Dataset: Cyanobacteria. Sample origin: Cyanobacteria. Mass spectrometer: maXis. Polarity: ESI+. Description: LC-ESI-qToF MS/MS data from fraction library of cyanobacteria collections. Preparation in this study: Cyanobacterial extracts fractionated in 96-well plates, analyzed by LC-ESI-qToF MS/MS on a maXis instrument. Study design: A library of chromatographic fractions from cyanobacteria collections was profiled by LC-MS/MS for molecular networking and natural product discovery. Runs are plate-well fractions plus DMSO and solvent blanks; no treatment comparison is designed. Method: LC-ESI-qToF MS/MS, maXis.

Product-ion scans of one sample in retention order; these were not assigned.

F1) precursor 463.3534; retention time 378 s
377.196; 1000
218.004; 945
421.266; 808
321.684; 794
337.161; 794
259.987; 767
186.086; 739
418.225; 739
426.148; 739
454.838; 712

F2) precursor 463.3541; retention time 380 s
366.954; 1000
377.198; 859
383.024; 630
240.174; 609
432.083; 587
283.181; 554
275.129; 543
378.214; 543
171.077; 489
353.308; 489

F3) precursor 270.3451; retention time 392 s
155.104; 1000
46.952; 673
198.075; 594
187.988; 555
211.157; 515
230.888; 505
50.975; 495
156.109; 465
243.193; 456
229.078; 446

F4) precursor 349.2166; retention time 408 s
347.218; 1000
232.144; 389
221.064; 331
251.110; 331
346.246; 331
101.004; 325
150.024; 312
260.170; 306
222.127; 299
232.024; 293

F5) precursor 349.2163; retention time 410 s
259.130; 1000
273.147; 867
311.176; 813
232.148; 720
220.140; 693
303.228; 680
305.147; 680
228.140; 667
246.128; 667
333.209; 627

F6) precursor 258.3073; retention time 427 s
246.784; 1000
132.903; 928
204.873; 892
171.114; 875
256.260; 875
204.998; 857
155.085; 768
239.100; 768
179.057; 732
188.912; 732

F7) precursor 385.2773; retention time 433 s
339.192; 1000
298.190; 615
257.150; 436
340.196; 374
367.222; 288
258.152; 209
299.191; 183
178.094; 138
217.119; 105
297.183; 103

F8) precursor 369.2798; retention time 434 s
367.224; 1000
268.193; 282
356.791; 227
243.966; 223
193.020; 206
201.151; 206
338.163; 202
296.722; 197
303.131; 197
270.302; 189

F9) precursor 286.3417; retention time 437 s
284.330; 1000
203.017; 533
277.160; 450
284.294; 375
205.897; 342
219.219; 342
231.164; 333
246.184; 308
217.194; 300
157.105; 292

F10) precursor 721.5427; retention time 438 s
385.234; 1000
361.233; 474
386.239; 233
362.239; 153
258.160; 151
275.158; 142
249.147; 119
217.117; 110
232.143; 109
313.134; 88

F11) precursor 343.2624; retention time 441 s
299.202; 1000
281.193; 822
327.232; 685
187.148; 425
141.070; 411
147.079; 402
189.129; 383
209.147; 347
201.131; 274
324.685; 269

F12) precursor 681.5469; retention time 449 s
343.223; 1000
344.225; 259
361.235; 111
345.234; 48
347.257; 43
226.955; 31
343.106; 31
195.096; 29
70.091; 28
341.214; 27

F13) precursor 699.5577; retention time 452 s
361.235; 1000
193.083; 606
362.234; 449
359.196; 162
273.147; 90
360.200; 75
343.226; 73
363.244; 71
194.087; 63
292.944; 63

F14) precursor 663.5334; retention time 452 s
343.224; 1000
344.226; 254
361.237; 173
325.215; 160
329.167; 106
203.086; 94
226.086; 94
226.958; 92
337.239; 88
175.947; 86

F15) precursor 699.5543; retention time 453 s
361.234; 1000
193.084; 328
359.202; 272
343.226; 218
362.237; 174
273.150; 141
360.222; 125
232.146; 112
227.044; 104
347.173; 98

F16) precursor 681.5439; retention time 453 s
343.224; 1000
344.228; 176
361.229; 174
345.233; 162
158.960; 84
273.064; 76
601.398; 75
335.254; 73
389.226; 73
171.802; 72

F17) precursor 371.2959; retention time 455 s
369.201; 1000
201.089; 268
309.218; 268
293.274; 206
364.211; 193
321.999; 190
133.098; 163
243.004; 163
162.098; 160
156.037; 157

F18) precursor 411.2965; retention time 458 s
324.205; 1000
203.105; 584
283.167; 231
341.210; 183
244.145; 163
110.033; 142
323.194; 139
366.212; 139
393.233; 127
371.165; 120

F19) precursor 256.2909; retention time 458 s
83.024; 1000
177.123; 962
172.096; 943
190.175; 887
197.974; 887
214.921; 887
175.177; 849
176.161; 849
152.998; 811
178.118; 811

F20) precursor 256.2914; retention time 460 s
233.050; 1000
135.080; 783
219.172; 783
96.929; 750
213.035; 750
108.087; 733
130.127; 733
137.130; 733
231.273; 717
253.243; 717

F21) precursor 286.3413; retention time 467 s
284.293; 1000
101.126; 414
175.960; 397
268.295; 397
132.104; 388
177.919; 353
130.963; 345
160.135; 345
220.942; 345
227.176; 345

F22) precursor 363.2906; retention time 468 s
234.159; 1000
275.161; 672
135.078; 120
276.163; 110
235.162; 97
361.232; 66
233.117; 58
345.237; 58
251.161; 57
193.082; 50

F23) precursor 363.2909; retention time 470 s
234.160; 1000
275.162; 934
276.167; 224
345.239; 209
263.162; 208
235.128; 159
346.248; 143
135.077; 134
233.150; 133
361.236; 127

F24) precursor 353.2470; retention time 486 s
207.100; 1000
338.336; 542
159.117; 500
193.083; 483
331.023; 433
129.066; 417
145.109; 417
149.134; 409
235.150; 409
167.070; 400

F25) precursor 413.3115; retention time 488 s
247.129; 1000
327.193; 910
207.100; 778
395.255; 691
206.128; 681
345.239; 413
287.162; 347
246.157; 344
411.247; 288
208.100; 278

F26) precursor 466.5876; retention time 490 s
241.224; 1000
371.179; 929
243.038; 857
366.390; 843
105.031; 728
423.242; 728
184.097; 700
286.155; 700
330.910; 700
364.264; 700

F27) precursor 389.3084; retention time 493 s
260.173; 1000
301.176; 963
261.178; 398
371.254; 283
220.146; 211
263.160; 187
302.183; 171
275.164; 166
259.129; 149
135.079; 137

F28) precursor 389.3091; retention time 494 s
260.174; 1000
301.177; 550
302.181; 232
371.257; 213
261.180; 179
251.042; 151
179.069; 139
219.099; 132
372.267; 129
218.126; 114

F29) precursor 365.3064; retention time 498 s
263.162; 1000
222.158; 956
149.093; 521
347.256; 343
123.039; 305
237.146; 273
264.162; 267
235.132; 251
251.164; 241
223.159; 235

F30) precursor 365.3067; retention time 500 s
263.161; 1000
264.166; 247
149.094; 206
347.257; 182
222.159; 156
251.161; 106
237.145; 100
265.171; 81
279.231; 68
165.085; 67

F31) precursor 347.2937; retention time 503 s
345.239; 1000
303.225; 153
281.239; 129
164.123; 120
158.125; 110
143.050; 99
145.089; 99
254.134; 99
299.681; 97
189.164; 95

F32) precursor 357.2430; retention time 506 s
288.923; 1000
93.072; 418
355.268; 397
109.062; 391
245.078; 391
280.176; 384
105.082; 370
345.229; 349
355.130; 342
220.936; 336

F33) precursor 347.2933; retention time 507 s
345.237; 1000
207.175; 122
284.946; 122
131.082; 109
93.070; 94
277.104; 92
288.747; 92
345.332; 92
129.064; 88
148.118; 88

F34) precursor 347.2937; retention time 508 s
345.241; 1000
303.231; 399
127.150; 393
205.150; 316
323.260; 298
127.069; 292
215.187; 292
221.881; 286
273.140; 268
207.032; 250

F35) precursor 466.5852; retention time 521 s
242.281; 1000
387.767; 662
422.354; 610
402.232; 584
427.251; 519
313.198; 506
426.774; 493
243.284; 454
335.010; 454
357.210; 454

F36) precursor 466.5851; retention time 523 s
226.953; 1000
396.272; 747
137.097; 680
359.111; 680
144.073; 654
135.057; 613
343.033; 613
239.090; 560
270.323; 560
257.236; 547

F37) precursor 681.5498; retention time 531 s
351.286; 1000
352.289; 421
546.159; 70
302.262; 68
304.264; 68
336.128; 68
223.124; 64
506.238; 63
350.736; 62
303.268; 60

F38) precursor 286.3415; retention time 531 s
284.298; 1000
220.930; 343
273.930; 315
228.059; 291
159.969; 244
126.970; 230
251.177; 221
109.101; 211
220.021; 211
268.296; 202

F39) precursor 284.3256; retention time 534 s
146.962; 1000
125.096; 888
175.114; 873
93.068; 825
242.223; 809
268.294; 809
118.845; 794
153.131; 794
170.155; 762
200.032; 714

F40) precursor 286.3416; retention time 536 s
284.294; 1000
121.041; 101
270.129; 82
147.114; 79
220.944; 79
267.188; 77
169.059; 76
221.156; 74
217.117; 72
230.215; 72

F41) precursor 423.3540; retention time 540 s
288.924; 1000
226.953; 645
421.231; 536
127.071; 370
220.933; 370
191.180; 362
337.973; 355
183.083; 348
255.824; 348
358.914; 341

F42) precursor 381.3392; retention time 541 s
109.101; 1000
157.108; 632
338.335; 602
246.897; 561
239.241; 551
143.834; 530
243.097; 530
234.022; 490
235.126; 490
82.001; 479

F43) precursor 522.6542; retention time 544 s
155.112; 1000
270.311; 940
520.582; 911
430.906; 821
133.085; 777
221.126; 747
503.826; 732
152.946; 716
255.118; 716
457.307; 716

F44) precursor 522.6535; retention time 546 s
304.196; 1000
447.926; 950
498.937; 916
320.878; 900
123.112; 883
283.188; 883
271.313; 783
385.221; 783
135.048; 750
498.782; 750

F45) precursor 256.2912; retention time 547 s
217.866; 1000
117.097; 685
209.193; 671
235.898; 671
97.098; 657
213.887; 657
189.161; 603
98.108; 589
254.061; 589
95.081; 575

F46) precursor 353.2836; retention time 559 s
331.304; 1000
185.112; 815
240.144; 723
304.273; 723
322.746; 671
288.924; 632
309.729; 605
131.084; 579
346.195; 579
253.798; 566

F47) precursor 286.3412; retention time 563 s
284.295; 1000
220.933; 643
234.949; 561
268.298; 537
179.118; 439
208.181; 439
284.225; 407
213.122; 390
269.182; 382
159.100; 374

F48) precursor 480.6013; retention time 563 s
478.322; 1000
256.305; 975
427.250; 975
440.989; 975
478.520; 926

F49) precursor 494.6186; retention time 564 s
226.952; 1000
492.544; 860
158.963; 606
220.932; 562
385.226; 465
312.881; 421
460.461; 421
288.949; 412
424.882; 395
218.110; 386

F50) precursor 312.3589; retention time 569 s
310.310; 1000
294.847; 835
280.223; 712
158.964; 616
199.860; 616
184.892; 534
310.137; 534
73.999; 493
191.010; 493

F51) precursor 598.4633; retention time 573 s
226.950; 1000
362.919; 805
270.286; 586
588.396; 563
595.918; 563
595.415; 552
529.786; 541
462.876; 506
595.357; 506
596.401; 495

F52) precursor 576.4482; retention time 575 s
574.397; 1000
573.359; 731
573.907; 731
246.122; 708
573.412; 674
249.084; 652
158.962; 629
574.329; 595
306.899; 550
456.261; 539

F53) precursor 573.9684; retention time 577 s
540.857; 1000
158.964; 853
566.357; 808
367.073; 765
463.245; 676
373.167; 647
439.152; 647
370.864; 618
571.399; 618
372.169; 588

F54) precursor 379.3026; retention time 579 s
243.939; 1000
158.962; 955
361.286; 955
337.264; 932
147.943; 841
283.148; 841
268.041; 796

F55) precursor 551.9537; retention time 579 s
272.706; 1000
543.388; 920
549.374; 920
133.085; 900
281.907; 900
329.186; 900
439.381; 900
509.437; 900
358.259; 880
420.238; 880

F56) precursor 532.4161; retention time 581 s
521.366; 1000
530.377; 920
177.110; 816
336.756; 696
231.101; 480
529.364; 480
188.103; 464
395.219; 464
380.273; 456
143.086; 448

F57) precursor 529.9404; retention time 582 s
226.950; 1000
521.873; 656
188.101; 583
406.248; 573
210.112; 552
254.150; 552
522.366; 531
166.089; 510
288.943; 510
395.231; 500

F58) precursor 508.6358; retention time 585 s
232.145; 1000
188.101; 869
358.284; 869
243.963; 853
256.259; 803
257.273; 803
166.091; 787
177.109; 787
280.125; 738
499.354; 705

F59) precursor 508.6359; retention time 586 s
232.151; 1000
297.141; 947
506.552; 912
249.118; 895
371.172; 877
154.105; 842
247.898; 772
222.934; 755
119.019; 720
373.709; 720

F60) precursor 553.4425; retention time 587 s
550.631; 1000
345.769; 771
551.342; 771
184.884; 675
226.950; 663
542.387; 650
524.862; 638
338.347; 603
550.910; 603
475.493; 590

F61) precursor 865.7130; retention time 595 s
388.852; 1000
226.948; 962
158.963; 800
798.509; 650
440.909; 625
450.913; 612
162.014; 588
165.085; 575
320.857; 575
817.598; 575

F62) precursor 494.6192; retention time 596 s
226.954; 1000
492.551; 549
357.137; 358
364.842; 279
426.888; 245
362.925; 230
315.756; 216
184.883; 201
288.932; 201
492.337; 196

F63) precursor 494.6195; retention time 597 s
492.548; 1000
288.921; 779
226.953; 727
220.940; 715
362.932; 663
414.264; 611
402.674; 585
427.300; 585
184.892; 572
203.097; 559

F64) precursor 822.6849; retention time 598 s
226.949; 1000
687.459; 479
483.145; 471
430.914; 463
791.435; 431
288.922; 358
380.272; 358
482.770; 358
385.177; 350
414.774; 350

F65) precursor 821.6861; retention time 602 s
429.241; 1000
430.242; 770
431.241; 233
429.179; 129
414.277; 116
413.269; 108
513.000; 104
226.948; 99
432.241; 93
429.294; 87

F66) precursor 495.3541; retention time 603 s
226.955; 1000
493.250; 847
108.094; 730
398.278; 706
190.982; 588
140.116; 576
330.889; 565
413.263; 565
158.959; 530
399.094; 530

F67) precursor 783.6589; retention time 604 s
393.297; 1000
413.263; 473
414.263; 247
394.304; 173
301.139; 131
226.949; 118
281.172; 100
345.195; 92
395.301; 85
262.925; 76

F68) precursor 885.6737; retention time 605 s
495.298; 1000
413.263; 498
494.564; 324
496.301; 241
414.266; 111
226.948; 65
362.922; 62
495.567; 50
492.550; 44
415.270; 43

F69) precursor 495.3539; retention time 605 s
226.952; 1000
414.272; 520
270.309; 361
413.264; 312
63.090; 287
155.064; 243
170.090; 233
387.264; 223
401.082; 223
242.277; 218

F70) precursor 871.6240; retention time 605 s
413.265; 1000
480.547; 519
481.551; 433
414.269; 273
481.249; 209
226.952; 137
301.138; 129
413.310; 103
803.536; 83
804.541; 64

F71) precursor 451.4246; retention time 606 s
413.265; 1000
414.268; 225

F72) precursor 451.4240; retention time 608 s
413.265; 1000
414.268; 312
301.138; 61
238.915; 38
371.224; 37
195.118; 33
336.949; 32
361.221; 32
300.974; 31
182.889; 30

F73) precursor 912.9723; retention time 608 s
522.595; 1000
523.599; 279
158.964; 132
226.954; 104
413.260; 102
910.644; 99
909.647; 85
503.249; 75
447.189; 74
242.936; 71

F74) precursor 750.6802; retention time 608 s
413.263; 1000
414.264; 230
226.953; 210
301.139; 144
121.101; 92
498.897; 91
320.875; 84
456.252; 84
311.295; 81
390.777; 81

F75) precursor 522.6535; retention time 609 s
270.314; 1000
413.264; 843
184.888; 582
414.262; 575
474.845; 404
445.345; 363
485.655; 363
504.366; 363
229.109; 349
221.135; 315

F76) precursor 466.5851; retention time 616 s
226.952; 1000
242.284; 908
398.911; 736
406.453; 632
117.847; 586
356.819; 529
109.131; 483
273.888; 483
427.277; 471
158.980; 460

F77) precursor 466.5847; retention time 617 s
226.951; 1000
158.976; 669
458.402; 662
464.296; 619
385.174; 583
225.097; 396
209.079; 360
242.284; 338
463.267; 338
463.760; 338

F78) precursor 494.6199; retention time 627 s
226.950; 1000
492.544; 472
362.926; 264
158.964; 166
418.747; 134
455.131; 134
425.151; 130
413.257; 128
382.305; 119
242.295; 117

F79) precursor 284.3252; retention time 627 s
216.918; 1000
216.974; 944
282.104; 906
95.083; 849
109.972; 830
268.295; 811
269.071; 811
202.986; 774
196.974; 755
219.131; 736

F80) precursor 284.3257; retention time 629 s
278.949; 1000
210.193; 906
223.083; 766
244.882; 750
135.057; 703
209.156; 703
115.139; 610
216.927; 610
218.995; 610
244.238; 578

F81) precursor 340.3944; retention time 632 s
338.342; 1000
289.714; 382
303.309; 368
304.252; 368
184.884; 329
190.903; 323
269.274; 309
274.160; 309
235.150; 303
284.297; 290

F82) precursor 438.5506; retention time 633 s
371.158; 1000
372.174; 590
352.677; 425
269.074; 381
133.101; 352
239.801; 352
434.108; 352
283.174; 345
301.205; 345
315.148; 345

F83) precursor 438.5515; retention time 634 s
371.163; 1000
420.470; 393
270.715; 344
356.209; 337
377.244; 325
389.185; 325
214.252; 312
396.323; 300
242.279; 287
315.160; 281

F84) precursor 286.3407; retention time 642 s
284.295; 1000
268.298; 265
128.141; 147
283.958; 123
272.837; 118
50.994; 113
208.003; 113
238.214; 113
183.997; 110
217.121; 110

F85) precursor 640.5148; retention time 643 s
226.952; 1000
638.978; 930
158.963; 883
362.926; 872
611.420; 826
218.933; 756
507.142; 744
277.180; 709
638.459; 709
311.306; 663

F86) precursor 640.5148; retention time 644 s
507.133; 1000
637.572; 908
301.174; 868
631.430; 868
638.003; 855
430.901; 842
638.695; 816
159.966; 803
638.328; 803
242.939; 789

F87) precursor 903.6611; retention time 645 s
226.949; 1000
362.922; 217
294.935; 193
634.871; 150
158.963; 121
702.858; 120
591.257; 106
430.912; 99
418.811; 97
430.170; 96

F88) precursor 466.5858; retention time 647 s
214.260; 1000
273.914; 933
460.197; 933
265.964; 883
464.278; 816
463.489; 716
260.903; 700
262.877; 700
158.965; 667
217.957; 667

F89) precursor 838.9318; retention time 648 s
226.952; 1000
566.890; 344
362.925; 173
702.870; 150
634.878; 147
430.917; 144
703.865; 139
770.840; 135
498.899; 131
567.885; 94

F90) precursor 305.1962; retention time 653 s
235.129; 1000
237.012; 543
303.056; 543
237.141; 494
287.085; 482
192.145; 469
263.135; 457
280.872; 457
235.025; 445
303.129; 333

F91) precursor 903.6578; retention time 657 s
226.953; 1000
770.850; 284
591.259; 234
362.925; 171
901.566; 169
702.856; 163
884.543; 151
430.915; 145
634.876; 145
498.904; 139

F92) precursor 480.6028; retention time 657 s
242.282; 1000
226.956; 944
466.100; 906
415.016; 887
217.075; 868
254.288; 868
158.962; 849
279.199; 849
149.026; 830
184.893; 830

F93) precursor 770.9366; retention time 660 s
226.953; 1000
158.964; 363
498.903; 275
430.915; 269
566.893; 230
362.927; 200
352.895; 144
704.619; 131
705.628; 103
634.878; 99

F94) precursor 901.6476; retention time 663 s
226.951; 1000
883.542; 516
362.927; 430
430.910; 313
770.854; 313
294.939; 253
884.536; 240
823.509; 217
899.701; 217
158.962; 207

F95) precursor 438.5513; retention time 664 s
371.165; 1000
436.230; 445
214.251; 361
393.738; 319
344.309; 272
242.282; 257
284.299; 251
427.062; 251
328.198; 241
389.949; 241

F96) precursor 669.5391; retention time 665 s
430.908; 1000
158.964; 904
226.953; 844
362.930; 844
566.891; 548
311.291; 503
659.812; 503
666.997; 452
668.010; 422
533.219; 385

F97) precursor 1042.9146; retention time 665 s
226.952; 1000
770.845; 418
430.921; 251
362.928; 242
906.831; 198
498.898; 183
294.943; 178
158.962; 165
679.605; 161
431.907; 141

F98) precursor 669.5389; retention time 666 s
226.954; 1000
362.928; 808
430.912; 555
228.959; 349
667.445; 349
666.990; 335
294.936; 330
499.917; 248
648.835; 248
666.479; 248

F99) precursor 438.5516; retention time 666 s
371.164; 1000
342.227; 378
346.236; 286
361.900; 286
287.143; 260
242.281; 250
243.304; 240
357.782; 240
230.032; 225
214.248; 214

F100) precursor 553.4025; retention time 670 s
497.279; 1000
498.283; 247
499.282; 103
551.636; 101
550.623; 92
551.350; 79
441.215; 71
500.286; 56
284.811; 43
352.910; 42

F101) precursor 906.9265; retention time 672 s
226.951; 1000
770.849; 261
903.574; 227
362.926; 221
158.962; 217
430.918; 213
498.897; 189
825.519; 157
902.556; 155
294.940; 145

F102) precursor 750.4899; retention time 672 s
709.378; 1000
711.374; 608
710.385; 396
712.382; 310
226.952; 253
747.846; 216
679.598; 205
362.928; 172
709.479; 164
746.861; 142

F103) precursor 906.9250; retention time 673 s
226.951; 1000
430.912; 254
702.855; 243
770.857; 216
903.559; 216
566.893; 210
634.874; 204
362.928; 187
498.898; 164
631.253; 141

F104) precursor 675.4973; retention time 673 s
226.949; 1000
158.963; 878
430.913; 602
270.974; 592
378.924; 561
492.545; 551
238.906; 500
307.160; 500
541.011; 500
404.822; 490

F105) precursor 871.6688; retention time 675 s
226.950; 1000
593.278; 712
592.262; 275
430.910; 260
566.886; 247
594.282; 159
533.258; 142
535.246; 133
659.475; 122
867.544; 118

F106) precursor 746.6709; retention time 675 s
709.378; 1000
710.383; 614
678.594; 230
711.379; 133
679.601; 126
226.949; 110
680.606; 81
158.961; 80
267.969; 74
175.133; 72

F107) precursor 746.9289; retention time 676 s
709.378; 1000
710.379; 379
711.375; 128
226.949; 95
745.413; 69
678.609; 58
430.915; 52
679.606; 49
200.947; 47
694.345; 45

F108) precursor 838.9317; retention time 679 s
226.951; 1000
362.924; 425
702.862; 396
566.885; 391
498.902; 273
430.914; 249
158.963; 211
634.876; 186
770.841; 127
299.119; 101

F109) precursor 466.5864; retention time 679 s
226.952; 1000
464.281; 701
158.959; 543
463.768; 425
281.125; 402
223.216; 347
362.906; 347
184.902; 331
329.734; 331
243.935; 315

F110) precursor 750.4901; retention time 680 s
709.383; 1000
711.382; 566
710.385; 495
712.384; 230
713.384; 62
746.844; 56
694.354; 42
693.351; 39
226.950; 36
747.850; 34

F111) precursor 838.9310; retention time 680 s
226.950; 1000
566.893; 572
430.914; 541
158.963; 475
634.877; 417
702.873; 358
362.923; 278
770.844; 203
294.940; 170
131.102; 143

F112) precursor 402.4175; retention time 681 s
150.091; 1000
291.166; 206
158.972; 193
340.363; 182
133.090; 175
151.093; 165
119.088; 158
399.282; 138
400.288; 134
71.932; 127

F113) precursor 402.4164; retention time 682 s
150.090; 1000
400.206; 862
283.263; 687
151.093; 675
197.970; 613
228.011; 613
309.800; 562
343.882; 500
400.282; 500
359.123; 488

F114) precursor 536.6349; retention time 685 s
226.950; 1000
533.825; 679
534.573; 643
493.551; 629
363.935; 414
464.523; 393
128.956; 379
101.061; 372
453.788; 372
284.303; 350

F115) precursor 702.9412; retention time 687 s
226.951; 1000
430.916; 790
158.962; 487
699.488; 458
289.097; 335
362.926; 280
566.889; 265
345.158; 240
698.986; 229
699.987; 198

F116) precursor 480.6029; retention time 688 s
233.092; 1000
343.129; 935
478.738; 871
174.935; 790
355.838; 790
238.252; 774
242.292; 742
210.996; 725
256.264; 709
411.107; 709

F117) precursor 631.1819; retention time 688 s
226.951; 1000
362.931; 592
430.911; 496
498.902; 450
158.964; 218
566.892; 177
628.914; 121
628.592; 111
551.694; 107
363.930; 100

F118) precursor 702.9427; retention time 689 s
430.913; 1000
226.951; 514
699.490; 261
698.984; 225
362.931; 213
158.965; 207
498.902; 201
345.161; 197
566.892; 160
431.914; 129
